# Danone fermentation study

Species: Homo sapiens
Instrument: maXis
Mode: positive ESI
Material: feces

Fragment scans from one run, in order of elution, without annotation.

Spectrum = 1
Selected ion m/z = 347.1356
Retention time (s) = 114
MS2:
125.0585, 6
137.0594, 9
149.0629, 5
153.0543, 27
154.0610, 13
170.0563, 5
178.0688, 5
185.0812, 100
186.0770, 8
193.0507, 5
195.0273, 6
196.0496, 5
201.0189, 5
205.0708, 5
//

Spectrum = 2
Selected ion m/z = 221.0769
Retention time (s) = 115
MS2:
105.0387, 19
136.0987, 8
137.0639, 12
138.0315, 14
148.0728, 9
149.0143, 7
149.1003, 7
152.9293, 16
167.1048, 14
176.0673, 15
180.9742, 10
187.0408, 7
215.0252, 19
221.0788, 100
//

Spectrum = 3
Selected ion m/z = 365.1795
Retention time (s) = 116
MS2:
157.0463, 13
158.0680, 15
187.0767, 11
206.0513, 12
221.0711, 11
223.0631, 14
225.0947, 15
233.1374, 14
236.0958, 13
277.0614, 14
347.1605, 43
348.1645, 16
363.1549, 12
365.1779, 100
//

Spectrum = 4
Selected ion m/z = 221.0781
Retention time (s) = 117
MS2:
105.0348, 18
110.9767, 8
130.9973, 8
149.9810, 10
176.0694, 6
180.9568, 9
183.0859, 6
187.1159, 7
188.0627, 9
188.0891, 7
202.0853, 7
204.9738, 6
215.0235, 6
221.0800, 100
//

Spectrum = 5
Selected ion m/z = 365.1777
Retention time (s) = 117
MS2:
105.0449, 9
143.0006, 11
180.0797, 10
229.0705, 8
282.2109, 9
317.1690, 10
337.9858, 11
346.9958, 10
347.1708, 46
348.1720, 20
349.1476, 9
361.2091, 8
363.1593, 10
365.1805, 100
//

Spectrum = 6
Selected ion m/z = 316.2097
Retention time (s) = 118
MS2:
102.0917, 4
105.0329, 9
149.0588, 100
150.0631, 12
316.2141, 12
//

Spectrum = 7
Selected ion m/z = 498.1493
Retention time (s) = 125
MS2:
115.0376, 7
133.0487, 18
153.0540, 14
185.0812, 100
209.0924, 12
227.0916, 12
251.1243, 10
268.0692, 6
281.1008, 10
299.1034, 6
317.1208, 12
337.1048, 6
453.1328, 7
498.1516, 48
//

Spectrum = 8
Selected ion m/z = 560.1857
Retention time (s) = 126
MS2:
167.0691, 14
185.0811, 16
207.1426, 10
217.0377, 11
219.0136, 26
246.0740, 56
251.1251, 12
337.1010, 100
338.1094, 12
341.1637, 10
353.0674, 11
374.0753, 13
431.1518, 10
517.1305, 14
//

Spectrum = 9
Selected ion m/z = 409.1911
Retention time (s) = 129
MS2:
85.0211, 37
127.0501, 38
149.0978, 55
230.0178, 43
231.1180, 42
254.0153, 34
321.0020, 36
362.2198, 36
365.1367, 36
381.9328, 37
384.0983, 38
390.2404, 36
391.1922, 100
407.1785, 51
//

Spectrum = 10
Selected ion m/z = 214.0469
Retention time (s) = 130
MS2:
97.0614, 7
107.0896, 7
125.9830, 10
151.0754, 11
170.9948, 7
179.0651, 10
181.0842, 8
182.0648, 8
193.0823, 7
195.1328, 10
198.0863, 7
204.0794, 28
209.2331, 7
214.0467, 100
//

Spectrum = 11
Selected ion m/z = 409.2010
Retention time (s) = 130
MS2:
86.0819, 4
128.9702, 5
137.0582, 4
149.0553, 8
167.0988, 4
194.1268, 5
217.0877, 4
233.0787, 6
323.2203, 4
345.0766, 5
391.1464, 5
391.1960, 29
392.1937, 9
409.2051, 100
//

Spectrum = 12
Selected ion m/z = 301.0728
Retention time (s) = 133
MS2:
123.0787, 6
169.0853, 5
177.0984, 4
184.1057, 4
209.0859, 5
226.0277, 7
236.1914, 4
261.3001, 5
266.2101, 7
270.9945, 4
283.1557, 4
284.2169, 9
299.1385, 5
301.0708, 100
//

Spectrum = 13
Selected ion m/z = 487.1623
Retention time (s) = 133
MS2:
209.0776, 45
210.0809, 6
301.0723, 100
302.0782, 11
303.0740, 6
//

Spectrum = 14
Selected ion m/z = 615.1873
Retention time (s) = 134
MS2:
301.0735, 13
337.1038, 100
338.1041, 15
//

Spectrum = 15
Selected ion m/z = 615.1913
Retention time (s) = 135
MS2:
301.0768, 11
337.1054, 100
338.1054, 14
339.1124, 5
538.6337, 4
//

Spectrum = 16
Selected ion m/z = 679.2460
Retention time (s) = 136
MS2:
134.0006, 5
337.1039, 38
338.1086, 9
365.0732, 5
365.1369, 100
366.1385, 20
367.1389, 8
509.2121, 4
//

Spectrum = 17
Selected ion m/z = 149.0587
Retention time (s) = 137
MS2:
77.0392, 2
95.0496, 1
105.0333, 21
129.9927, 1
132.0052, 2
132.0535, 2
145.0288, 2
149.0587, 100
//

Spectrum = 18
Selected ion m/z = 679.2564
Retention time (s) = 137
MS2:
337.1029, 47
338.1077, 14
365.1349, 100
366.1377, 16
//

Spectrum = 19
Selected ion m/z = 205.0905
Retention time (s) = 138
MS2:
105.0309, 9
111.0404, 8
125.0978, 8
126.0443, 10
141.1006, 8
144.0666, 8
146.0546, 9
161.0663, 40
167.0649, 10
172.0659, 8
177.9948, 8
183.0756, 27
190.9885, 10
205.0925, 100
//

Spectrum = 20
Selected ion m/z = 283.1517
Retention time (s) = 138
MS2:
100.0717, 8
105.0386, 5
141.0531, 4
167.0723, 8
187.1689, 4
197.0248, 5
199.1833, 9
215.0206, 5
247.0686, 6
247.1322, 5
261.0653, 5
265.1393, 24
281.1334, 14
283.1510, 100
//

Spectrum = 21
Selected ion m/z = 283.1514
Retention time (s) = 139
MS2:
105.0332, 6
109.0600, 4
189.0039, 4
189.0910, 5
199.1819, 14
242.2874, 4
247.1329, 5
249.1134, 4
259.0135, 4
264.2174, 5
265.1380, 15
275.0690, 6
281.1310, 10
283.1518, 100
//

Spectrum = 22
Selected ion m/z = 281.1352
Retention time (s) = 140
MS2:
81.0721, 12
92.0544, 9
105.0349, 9
156.0135, 18
178.0625, 9
179.0117, 13
191.1025, 11
198.0206, 13
205.0495, 10
247.1344, 10
251.1344, 10
265.1351, 20
279.0896, 23
281.1349, 100
//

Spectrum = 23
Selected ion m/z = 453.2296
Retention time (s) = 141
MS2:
149.0579, 15
151.9805, 11
163.0820, 12
178.0229, 10
345.0428, 10
390.1284, 10
407.1032, 13
409.1743, 12
410.1143, 9
435.2205, 29
451.0549, 16
451.1636, 21
451.2157, 57
453.2280, 100
//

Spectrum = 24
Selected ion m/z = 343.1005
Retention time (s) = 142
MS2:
95.0550, 5
105.0337, 32
143.0098, 5
149.0586, 7
163.0750, 100
164.0774, 17
181.0486, 11
196.1317, 6
215.0189, 6
223.0369, 5
243.1465, 9
280.8969, 6
327.1805, 5
341.1904, 11
//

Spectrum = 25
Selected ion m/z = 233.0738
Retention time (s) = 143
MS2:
95.0857, 8
105.0356, 20
123.0285, 8
125.0950, 8
144.9930, 12
154.0677, 10
157.0873, 8
167.0241, 14
174.1504, 11
194.0447, 9
197.0118, 16
207.0576, 13
214.1396, 20
233.0774, 100
//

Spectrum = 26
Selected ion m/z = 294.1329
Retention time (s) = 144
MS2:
99.0799, 7
124.0376, 12
148.1378, 7
149.0637, 7
204.0343, 7
211.1299, 7
219.0586, 6
221.0592, 8
241.0718, 8
249.1500, 8
255.0590, 7
277.1291, 7
279.2344, 7
294.1301, 100
//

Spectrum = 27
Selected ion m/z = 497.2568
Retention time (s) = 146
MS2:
137.0588, 14
245.0648, 8
249.1051, 6
271.1004, 18
277.0982, 6
283.0893, 6
334.0403, 6
337.1019, 14
453.1991, 15
479.2409, 17
480.2564, 7
494.2159, 6
495.2311, 8
497.2547, 100
//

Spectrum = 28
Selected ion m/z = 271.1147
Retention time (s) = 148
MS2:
107.0499, 3
189.0427, 3
189.1651, 3
193.0857, 4
207.1676, 3
211.0021, 4
223.0526, 4
237.2256, 3
247.0245, 12
249.0728, 3
262.1194, 4
265.0381, 4
269.2215, 3
271.1142, 100
//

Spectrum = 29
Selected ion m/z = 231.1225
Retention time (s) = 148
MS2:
83.0853, 18
99.9851, 7
107.0226, 7
111.0829, 14
129.0876, 8
149.0930, 7
150.1377, 9
175.1000, 15
196.1046, 7
197.0114, 12
209.0640, 16
213.1090, 17
215.0278, 8
231.1205, 100
//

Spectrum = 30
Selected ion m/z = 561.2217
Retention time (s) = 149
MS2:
195.0331, 6
213.0448, 16
231.0542, 40
249.0650, 42
250.0692, 5
387.1320, 100
388.1349, 17
405.1439, 10
//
